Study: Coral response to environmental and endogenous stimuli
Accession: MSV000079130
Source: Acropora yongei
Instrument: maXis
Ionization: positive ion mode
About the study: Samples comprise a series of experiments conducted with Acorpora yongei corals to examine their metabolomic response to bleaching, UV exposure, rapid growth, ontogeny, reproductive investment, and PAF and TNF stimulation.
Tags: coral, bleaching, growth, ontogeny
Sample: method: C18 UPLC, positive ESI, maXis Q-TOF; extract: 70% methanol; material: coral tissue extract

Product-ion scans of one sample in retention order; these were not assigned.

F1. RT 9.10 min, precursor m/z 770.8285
133.0220	23
137.0016	17
158.9646	38
184.0759	100
185.0779	17
200.9499	22
226.9516	78
243.9418	17
294.9443	33
295.9390	17
310.9488	21
335.1754	15
362.9230	40
393.2938	22
404.9102	15
413.0526	18
414.2750	16
430.9137	53
430.9541	20
498.9069	22
579.8444	22
750.7972	17

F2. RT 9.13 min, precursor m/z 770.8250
104.1097	18
158.9657	18
184.0419	41
184.0732	62
200.9498	24
226.9495	100
294.9339	66
362.9264	55
430.9089	37
432.3876	26
433.3066	18
435.3307	18
498.8943	21
562.5538	19
600.8615	20
601.5007	19
634.4264	28
638.8553	25
687.4779	26
700.3690	17
764.4949	21
766.5653	21

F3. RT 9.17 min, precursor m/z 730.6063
158.9595	5
200.9538	5
226.9540	5
252.8833	4
269.8627	5
290.1771	4
299.0893	5
357.1471	5
357.2035	4
360.3273	5
362.2614	5
362.9360	7
379.8989	4
388.8846	5
393.2957	100
394.2522	5
394.2987	25
421.8421	4
422.8932	4
447.9062	4
489.8822	5
669.5161	4

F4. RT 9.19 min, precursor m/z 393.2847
121.0232	16
149.0230	100
149.0537	32
149.1772	9
150.0323	27
150.8693	17
158.9662	18
206.0974	18
214.0145	22
235.1724	24
252.1658	17
281.0865	22
281.1687	54
282.1685	12
349.3602	15

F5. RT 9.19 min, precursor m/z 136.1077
64.8834	7
92.0535	4
104.0489	7
105.0623	9
106.0646	74
107.0750	8
117.0671	8
120.0807	54
121.0874	100
121.8390	4
122.0876	8
123.0701	9
134.0941	42
136.1105	46

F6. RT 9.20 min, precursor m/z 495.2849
138.0913	28
158.9635	94
226.9507	100
247.0909	45
289.2460	40
322.8550	32
338.9894	37
360.1628	38
415.2714	36
419.2675	29
429.2818	35
434.3022	23
491.6773	14
493.3203	31
493.4131	15

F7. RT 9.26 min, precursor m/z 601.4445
128.9400	57
154.1052	45
158.9604	37
158.9804	29
195.1076	26
200.9464	35
217.9269	43
226.9497	100
246.9462	30
247.1776	48
264.9384	37
294.9283	34
294.9523	37
310.9261	35
362.9259	31
379.1847	38
393.2878	28
397.0144	24
430.6544	24
483.8652	26
592.8331	34
598.4088	39

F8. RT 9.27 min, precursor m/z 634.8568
90.9756	7
158.9629	20
159.9706	7
226.9506	100
228.9507	9
252.8828	8
263.1275	9
280.9086	9
294.9307	7
296.9620	12
361.9009	7
362.8405	9
362.9256	14
363.9406	6
378.9096	7
382.0034	7
395.2003	8
430.9064	7
479.8723	8
516.4492	10
533.3140	8
631.3760	6

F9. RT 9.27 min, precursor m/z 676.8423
90.9832	18
200.9479	28
226.9515	35
268.9628	20
293.0244	15
295.9511	16
305.2150	16
336.9231	63
337.9228	18
338.9296	19
393.2963	17
401.9490	19
404.9119	100
414.9941	14
472.8971	56
476.8993	15
493.2257	14
501.1644	18
562.9916	16
650.7802	18
650.8895	16
673.4236	21

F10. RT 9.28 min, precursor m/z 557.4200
129.9815	46
158.9597	88
197.0722	31
200.9508	87
216.9203	51
218.1001	56
226.9512	100
244.8769	58
283.9922	18
285.9306	41
287.0591	56
307.1161	43
355.3469	41
367.2052	42
405.2889	27
411.8861	32
420.1178	30
463.8472	38
465.2841	30
495.3492	26
554.5612	48
555.8414	45

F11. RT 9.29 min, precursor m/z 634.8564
135.0048	8
158.9623	17
216.9232	6
226.9497	100
227.0694	5
227.9583	7
228.9579	6
261.1007	6
293.9856	6
294.9329	11
329.2356	7
353.1220	6
360.9359	6
362.9243	9
369.2521	5
393.2822	7
411.3289	5
430.9176	17
518.8713	5
519.8600	7
569.8638	7
632.5062	6

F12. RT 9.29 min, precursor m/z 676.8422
158.9568	12
171.0343	13
174.9422	16
200.9512	100
226.9534	19
265.9564	22
268.9446	11
291.2010	16
291.2520	13
336.9234	42
362.9388	11
381.1246	14
393.2990	11
394.3183	13
395.9561	22
404.9204	21
406.9533	14
438.2118	11
446.8989	11
502.3856	12
554.4769	15
654.7966	13

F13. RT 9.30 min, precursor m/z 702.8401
158.9642	14
226.9522	100
248.2122	8
270.1281	7
294.9408	13
295.8530	6
312.8252	6
331.2262	6
362.9262	23
393.3723	6
394.8736	7
404.9262	7
430.9107	10
431.3296	8
435.1986	6
439.1308	6
495.8610	7
498.9146	6
599.8580	7
634.7985	7
657.3178	7
700.4703	6

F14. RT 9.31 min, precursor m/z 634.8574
158.9641	18
225.8575	6
226.9519	100
227.9530	23
294.8612	9
294.9295	7
310.2785	9
350.2313	10
362.2281	8
364.9261	8
393.2538	8
393.3130	6
431.9126	8
454.0308	6
499.3058	9
499.8663	8
551.3628	6
566.8489	6
569.4152	6
587.8357	6
588.5403	8
598.3869	6

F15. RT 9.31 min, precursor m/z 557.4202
129.9866	52
197.9849	26
200.9514	32
216.9190	51
217.9249	44
226.9505	100
238.9290	43
294.9330	45
369.9081	35
375.0895	30
425.8376	43
555.2811	39
555.3748	58
555.4218	29

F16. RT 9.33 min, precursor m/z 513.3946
128.8729	17
129.9868	48
158.9637	77
174.9538	52
175.9607	39
200.9476	41
216.9186	19
219.0901	37
226.9565	100
239.9641	56
243.9395	47
300.9931	19
309.9915	36
320.8597	42
342.8299	38
381.2939	26
384.1985	33
399.2800	35
425.3168	41
443.3050	39

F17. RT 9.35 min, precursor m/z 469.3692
128.9541	100
129.9844	56
130.9824	30
197.9738	48
200.9599	78
204.1679	48
216.9155	36
223.1233	32
318.7881	45
338.1695	40
351.2042	39
352.1036	62
395.2021	52
400.2704	46
467.1851	41
467.3020	38

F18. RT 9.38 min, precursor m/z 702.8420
56.0188	10
158.9633	26
175.0429	11
226.9523	100
227.9588	18
241.1056	9
294.9407	18
304.9762	11
320.8662	11
360.3214	9
362.9252	36
373.1800	11
385.8730	11
393.2971	9
411.1732	9
428.8489	11
430.8431	19
430.9160	19
431.9129	11
502.8650	12
532.3925	10
599.5750	11

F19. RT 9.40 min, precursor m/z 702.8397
158.9666	11
174.1403	8
200.9493	11
217.0699	8
226.9488	100
228.9519	10
230.9212	8
294.9379	9
301.1434	9
335.8808	8
362.8474	19
362.9217	31
363.9444	7
365.1337	10
427.1387	8
429.2907	12
445.2178	8
461.3647	7
502.8716	8
542.8606	8
565.0333	10
634.4099	7

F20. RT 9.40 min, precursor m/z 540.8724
129.9816	14
158.9636	12
200.2334	11
200.9511	100
201.9492	12
226.9530	11
250.8866	12
263.2017	11
282.2744	10
336.9165	11
355.1708	10
369.2026	14
370.8679	7
375.2537	8
407.2908	12
410.1836	9
410.2401	12
481.3512	13
482.5396	12
509.3505	9
515.2694	8
539.2637	10

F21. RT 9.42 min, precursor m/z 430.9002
90.9763	33
150.1291	14
158.9625	100
159.9690	12
176.9724	13
184.8876	14
226.9513	37
235.1259	17
249.8728	14
279.9890	13
302.8348	12
312.2964	8
317.1048	21
361.2276	19
375.3234	13
377.2305	16
383.2104	5
411.2205	14
428.4151	11
429.3465	14

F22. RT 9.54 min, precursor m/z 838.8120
129.9933	15
135.0030	15
158.9617	30
184.0690	15
226.1025	15
226.9530	80
227.9647	27
266.9676	16
294.9333	54
299.9919	16
362.9295	65
430.9131	100
431.9472	16
432.9208	16
498.8981	31
556.4440	14
566.9062	14
636.8552	15
639.4493	14
659.7939	16
732.8757	17
787.8422	17

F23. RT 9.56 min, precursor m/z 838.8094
226.9508	67
227.9590	16
294.9336	25
362.9260	100
365.9342	16
379.9151	14
430.9135	92
431.0002	14
431.9269	26
432.9233	15
446.9136	16
471.9466	16
484.8614	17
496.8763	16
498.9018	42
500.9169	16
522.8798	14
566.9142	16
637.8910	15
702.4679	16
702.8425	19
836.5113	14

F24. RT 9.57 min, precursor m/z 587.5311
107.9665	51
173.0791	34
200.9530	42
226.9483	100
230.1154	36
230.9283	39
265.9641	37
283.8929	33
336.9307	57
341.1585	56
381.2896	34
398.9057	53
404.9222	37
430.9411	53
464.2180	67
472.1715	38
472.9069	32
473.9245	48
529.4671	72
530.3558	44
540.8824	36
585.4593	31

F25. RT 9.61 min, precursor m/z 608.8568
90.9741	11
107.9686	9
158.9622	10
200.9522	100
201.9528	10
226.9499	31
240.9729	8
242.9217	9
243.9385	9
265.9562	13
273.1819	9
277.1367	9
279.1248	9
294.9296	10
336.9268	19
337.9180	12
347.2099	9
378.9274	9
379.9191	9
404.9183	10
543.0623	8
575.7297	10

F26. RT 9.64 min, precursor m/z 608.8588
130.9912	9
200.0650	9
200.9505	100
201.9504	7
202.9550	9
226.9503	28
227.9526	7
236.1344	9
243.9398	7
252.8707	7
265.9602	10
320.8588	8
324.1540	10
335.1671	11
336.9242	31
337.9126	7
349.1998	7
394.9085	7
403.2054	8
404.9096	10
430.8991	8
517.2830	6

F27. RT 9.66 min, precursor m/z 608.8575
135.0077	23
158.9657	16
159.9711	18
200.9529	92
201.9584	19
226.9513	57
243.9351	18
268.9712	19
308.2588	16
336.9272	100
339.9646	16
345.2063	17
378.9108	16
388.8458	16
404.9135	70
405.9278	15
430.9346	16
446.8964	18
453.8693	21
472.8997	25
542.9783	23
605.4232	24

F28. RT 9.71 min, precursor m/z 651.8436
158.9632	29
174.9504	21
200.9517	19
226.9504	100
227.9553	29
228.9510	21
232.1025	19
242.9258	17
243.9421	29
264.9128	20
274.1029	21
311.1546	17
362.9162	21
378.9449	17
379.9000	19
379.9568	19
382.8873	16
397.2171	17
430.9152	26
472.9031	21
516.3594	19
580.7769	23

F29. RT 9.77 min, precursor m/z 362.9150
90.9793	23
142.1217	18
158.9643	100
159.9712	18
160.9696	10
226.9528	20
228.0251	24
230.0671	10
231.0795	18
232.0516	9
261.1533	21
318.2054	10
330.2164	15
361.2439	15

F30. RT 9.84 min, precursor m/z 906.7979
158.9625	24
200.9553	12
226.9500	71
227.9505	21
294.9433	12
317.9916	14
336.9398	12
338.9667	12
362.9236	72
420.8845	12
430.9095	100
430.9607	15
493.3855	11
497.8514	12
498.9030	24
498.9710	11
540.9064	14
566.8875	29
567.8896	34
702.8818	24
703.8751	11
838.8303	17

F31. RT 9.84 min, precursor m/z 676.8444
158.9606	28
200.9512	32
216.9383	13
226.9521	100
245.0830	11
265.9589	15
336.9271	75
338.9154	14
393.3080	11
404.9154	66
406.9260	13
430.9111	26
470.9299	11
472.9060	42
473.9213	16
477.1347	11
524.8142	12
578.8841	13
582.8545	12
608.8732	11
636.3271	11
673.4297	12

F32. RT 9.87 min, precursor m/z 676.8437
158.9666	16
200.9522	76
200.9842	14
203.2448	15
226.9511	36
247.0975	21
265.9561	15
266.9767	18
336.9277	83
362.9278	27
401.9408	13
404.9156	100
406.9336	14
469.9235	15
472.8994	21
473.8252	15
473.9065	15
474.8915	14
489.8967	14
514.8654	16
548.9079	14
647.7811	14

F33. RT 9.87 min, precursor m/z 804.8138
158.9662	12
226.9512	100
231.9245	14
242.9357	15
259.9040	11
270.9794	14
294.9332	17
297.2618	20
311.9285	18
328.1081	15
336.9246	23
341.0375	17
363.9212	16
379.9154	13
430.9142	46
498.9014	15
502.8701	17
530.8376	13
571.0361	15
623.5225	11
745.4731	14
766.7435	13

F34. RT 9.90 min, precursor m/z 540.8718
129.9894	9
135.0043	8
136.0044	8
140.9621	10
150.1277	9
158.9691	21
197.9773	19
200.9524	100
239.9677	8
242.9426	7
252.8689	7
266.9722	13
277.9003	7
280.9008	9
296.9026	9
310.9405	11
335.1836	10
385.1870	7
407.2900	10
420.8600	11
471.2224	7
539.3420	12

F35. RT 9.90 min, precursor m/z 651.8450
107.9669	17
158.9666	20
174.9410	36
175.9506	19
200.9493	29
216.9267	19
226.9507	100
227.9568	19
242.9643	22
259.9497	16
310.9318	25
311.9228	19
362.9291	19
378.9010	16
404.9186	21
435.8980	18
442.8227	18
455.3141	17
464.8675	25
531.4263	19
649.4761	18
649.5876	19

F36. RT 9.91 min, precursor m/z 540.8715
158.9619	20
174.9538	10
177.0951	10
183.1822	10
197.9804	18
199.0872	14
200.9524	100
200.9984	14
201.9702	19
226.9521	22
228.9670	18
239.9579	11
265.9687	13
268.9479	13
271.0255	12
310.9348	21
336.9303	11
362.8462	13
379.0705	12
407.2810	13
430.9087	10
507.8229	13

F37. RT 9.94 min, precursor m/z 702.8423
158.9644	8
226.9503	100
227.9542	11
239.9632	8
242.9333	5
279.0976	5
285.0537	5
294.9404	13
295.8696	4
295.9404	5
296.9523	4
319.0787	5
362.8392	5
362.9275	19
363.9304	8
430.9175	11
487.4185	5
498.8869	6
501.1565	5
534.3773	6
540.4902	5
598.4052	5

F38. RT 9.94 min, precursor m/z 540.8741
113.0327	9
122.0674	13
129.9877	16
132.9895	21
134.9959	12
140.9637	13
158.9646	16
166.0510	10
182.8908	12
197.9985	10
200.8510	8
200.9512	100
213.9501	10
226.9499	10
239.9540	8
265.9603	9
270.9852	10
272.0838	12
291.0829	12
293.0999	9
448.2558	11
504.3336	10

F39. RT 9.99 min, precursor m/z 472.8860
158.9605	9
197.9731	8
200.9521	100
221.9676	10
226.9479	10
244.2237	7
253.1109	9
259.1592	6
265.9633	9
294.9388	8
336.9231	6
339.0361	8
362.9242	8
375.9329	6
378.8286	7
388.2133	9
401.3009	7
403.2408	7
441.3353	19
442.3297	10
447.9056	8
471.3251	14

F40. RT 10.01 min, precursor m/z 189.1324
92.0475	13
93.0679	18
106.0659	12
118.9671	8
121.0885	15
130.0679	15
134.0953	100
135.0721	4
135.0994	43
148.1124	19
149.1194	54
157.0891	10
159.0984	14
160.0789	19
160.1092	15
173.1046	7
174.1299	30
175.1319	9

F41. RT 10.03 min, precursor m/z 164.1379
94.0982	8
105.0643	7
106.0674	11
119.0608	8
119.0760	6
120.0817	27
120.8612	6
121.0891	8
122.0985	8
132.0710	8
133.0815	3
134.0957	65
135.1043	100
136.1067	17
146.0801	7
146.1042	4
148.1150	35
149.1212	17
149.1484	9
149.1801	3
150.1267	8
164.1411	6

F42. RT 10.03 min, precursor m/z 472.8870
135.0023	21
158.9584	11
164.0086	10
189.0898	9
197.9736	12
200.9511	100
201.9543	11
202.9467	9
217.1087	11
218.9689	13
226.9494	16
256.1156	13
265.9554	17
270.9692	10
310.9307	11
328.0968	10
331.2550	11
339.1726	10
378.9144	11
418.8519	12
470.3135	10
471.3362	28

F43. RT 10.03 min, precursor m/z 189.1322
106.0662	19
107.0791	10
108.9031	15
117.0779	6
120.0792	18
128.9653	13
132.9575	13
133.9187	7
134.0949	81
135.1025	13
148.1100	5
149.1190	100
150.1240	20
152.1062	12
157.0946	10
159.1014	12
160.1165	22
170.0915	11
173.1078	13
174.1199	22

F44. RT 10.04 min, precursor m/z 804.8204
146.9811	14
158.9634	39
226.9511	100
242.9272	14
307.9550	13
311.0184	14
328.9012	13
328.9265	12
352.9079	14
359.2644	13
362.9286	22
380.9047	14
380.9474	18
430.9032	24
498.8955	12
532.8893	12
533.7893	13
556.0406	15
558.8646	13
622.8957	13
746.1733	13
802.6869	14

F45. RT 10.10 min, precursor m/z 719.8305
106.9538	19
158.9628	37
174.9459	19
200.9503	34
201.9562	19
226.9518	100
242.9288	28
243.9465	37
244.9814	20
255.9253	20
268.9482	21
310.9291	20
311.0579	22
311.9312	38
362.9258	50
378.9153	20
385.1591	19
404.8671	22
430.9166	19
447.8978	31
472.8997	27
677.8041	22

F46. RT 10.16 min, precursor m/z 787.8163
104.9379	18
150.1270	16
158.9643	18
184.0702	27
226.9499	100
227.9459	17
243.9382	19
282.1751	22
310.9213	25
311.9351	16
324.1722	17
357.7458	15
362.9195	39
378.9222	39
430.9136	20
445.9630	16
447.8952	25
522.3790	15
711.6541	16
731.5029	21
784.1699	23
785.1615	18

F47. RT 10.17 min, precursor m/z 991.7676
158.9613	16
159.9636	16
226.9509	100
242.9260	20
265.9607	18
362.9197	20
378.9148	18
442.8752	19
447.9025	28
448.9139	21
465.3847	21
514.8934	19
516.1706	22
583.8765	17
648.9965	16
650.8683	31
651.8845	18
652.8909	16
718.8387	16
719.8618	19
828.8179	17
948.7793	16

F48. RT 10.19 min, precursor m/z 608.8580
90.9760	14
129.9847	20
158.9628	18
200.9514	100
201.9559	11
216.8979	10
226.9496	33
243.9422	11
252.8903	11
253.1055	11
265.9589	18
270.9727	10
283.2597	18
288.8775	11
310.9380	13
336.9239	11
337.9463	14
366.8997	11
374.1191	11
379.9076	13
396.9012	12
403.2542	10

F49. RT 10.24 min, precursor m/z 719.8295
123.0390	15
158.9642	27
197.9677	18
226.9506	100
242.9230	15
243.9419	24
265.9571	20
309.2796	14
310.9279	41
349.8992	17
362.9200	46
378.9078	23
379.9099	17
380.9451	17
383.1564	22
410.8741	15
433.3688	15
434.8823	15
472.8873	19
515.8896	22
598.8337	15
692.8472	15

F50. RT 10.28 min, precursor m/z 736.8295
158.9617	21
226.9522	100
242.9195	13
294.9324	17
310.9163	15
326.0269	14
362.9217	28
363.9263	19
366.2382	17
394.8966	15
404.9175	13
430.9139	28
447.8767	15
464.8899	15
498.8964	14
514.9634	17
566.8851	14
566.8938	14
599.4427	16
634.8749	22
699.8160	17
706.8779	15

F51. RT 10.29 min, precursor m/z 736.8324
101.0924	17
129.9913	10
158.9662	12
174.9353	11
198.9804	12
226.9510	100
265.9621	13
312.2485	12
326.9017	14
354.9026	10
362.9232	18
390.3628	10
401.9327	16
404.9147	10
430.9117	33
464.9906	11
469.9355	10
535.8705	12
566.8896	18
566.9254	12
604.2045	10
667.4033	10

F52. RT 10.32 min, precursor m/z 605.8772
128.9540	11
129.9871	21
158.9684	10
197.0687	11
197.9745	16
200.9499	100
201.9500	11
226.9493	40
243.9352	12
265.9635	63
282.9479	10
356.8730	12
366.9092	10
368.8827	11
375.9261	13
419.2144	10
423.9339	10
447.3341	10
471.3715	10
474.3792	15
603.4541	13
604.3551	11

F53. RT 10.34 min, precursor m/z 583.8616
106.9490	15
123.0409	21
158.9631	69
174.9397	20
226.9510	100
242.9283	16
243.9343	31
249.1465	13
255.0553	14
259.9188	15
277.1124	15
312.1556	16
329.1889	14
362.9360	20
382.8713	14
407.9739	16
437.8747	15
457.3938	15
461.2922	14
489.1899	14
525.2970	14
542.8793	13

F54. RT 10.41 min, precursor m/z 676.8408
158.9633	28
200.9519	27
226.9523	44
227.9557	13
265.9652	23
268.8537	16
336.9273	91
338.9562	12
362.9249	26
401.9319	19
402.9459	13
404.9135	100
405.9202	14
430.9203	14
469.9250	13
472.9032	21
514.9142	13
540.8880	22
543.8922	15
547.1552	16
582.8709	18
590.9127	17

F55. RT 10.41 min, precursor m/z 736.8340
107.9643	18
156.9349	13
158.9645	12
158.9859	11
226.9540	100
228.9574	14
270.0068	14
310.1379	12
310.9235	19
362.9279	22
363.9341	12
364.9485	11
381.3008	13
414.2781	11
430.9128	39
431.9257	13
443.2436	13
449.9094	11
464.8959	12
498.9123	16
563.8483	11
734.4782	18

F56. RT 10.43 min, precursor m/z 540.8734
129.9868	11
158.9658	13
174.9590	13
177.0951	12
197.9811	12
200.9522	100
200.9815	11
203.0662	11
226.9498	41
241.9721	8
249.1572	11
265.9636	13
336.9266	10
336.9887	9
339.1550	8
340.9091	15
367.1693	10
441.3654	11
474.2632	9
482.5161	9
502.5001	12
538.4306	13

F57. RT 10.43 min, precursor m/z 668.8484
158.9687	15
226.9532	100
227.9582	14
268.9457	21
280.2601	13
294.9457	40
301.2176	17
327.1681	16
327.2113	12
357.2386	12
362.9236	16
362.9827	14
394.8860	13
396.2238	17
397.0443	18
404.9005	19
430.9101	47
566.8862	20
638.8905	14
641.1531	16
665.4616	17
665.8878	13

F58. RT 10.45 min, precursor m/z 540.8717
90.9837	15
129.9854	38
132.9693	16
132.9876	14
135.0021	15
137.1251	17
158.9629	31
187.1386	13
197.9750	16
200.9510	100
201.9588	17
202.9471	14
226.9480	28
247.9586	20
265.9644	13
266.9683	15
268.0620	17
272.9750	17
276.0349	15
336.9265	30
379.9195	17
538.8185	13

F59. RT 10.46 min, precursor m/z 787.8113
123.0394	20
158.9637	17
184.0748	18
226.9498	100
227.9532	16
242.9232	25
263.2677	16
294.9470	28
311.9252	17
327.9172	17
352.8899	16
362.9235	18
362.9675	20
427.9270	17
430.9157	28
446.9010	25
447.9198	16
493.3167	22
514.8870	17
537.0645	16
731.4927	25
732.5115	17

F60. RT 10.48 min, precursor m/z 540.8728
129.9886	17
132.9856	12
135.0059	23
158.9671	13
159.9667	9
173.0718	9
184.8888	9
198.9837	10
200.9529	100
226.9583	19
227.0202	7
242.9238	13
264.9370	11
268.9364	7
270.9702	11
351.1790	11
362.9378	8
388.8669	8
410.0375	13
415.2809	9
444.9272	15
539.2353	12

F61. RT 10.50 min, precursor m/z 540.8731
92.9035	14
129.9847	13
135.0049	28
158.9642	31
197.9724	19
200.9514	100
226.9502	13
261.1122	15
265.9615	36
268.9349	20
269.0700	16
305.9615	14
310.9000	13
311.9290	13
315.1534	15
320.9421	14
337.1352	14
337.1973	14
395.8757	13
425.2598	15
474.0383	14
507.2989	19

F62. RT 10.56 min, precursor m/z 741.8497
129.9844	18
135.0009	18
140.9546	20
158.9623	53
159.0062	18
197.9709	20
200.9485	35
226.9505	100
227.9771	21
228.9582	25
265.9601	77
296.1236	22
336.9267	56
362.9300	49
379.9424	21
393.3092	21
404.9189	53
431.9085	20
507.1588	19
538.0560	20
739.1722	21
739.4428	19

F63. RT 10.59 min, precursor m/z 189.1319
108.9053	10
121.0892	11
130.9621	10
133.0910	13
134.0966	100
135.0985	12
145.0864	13
148.1119	10
149.1202	38
150.1219	12
150.9307	4
159.0918	13
171.0875	12
173.1161	11
175.1355	13
176.1219	11
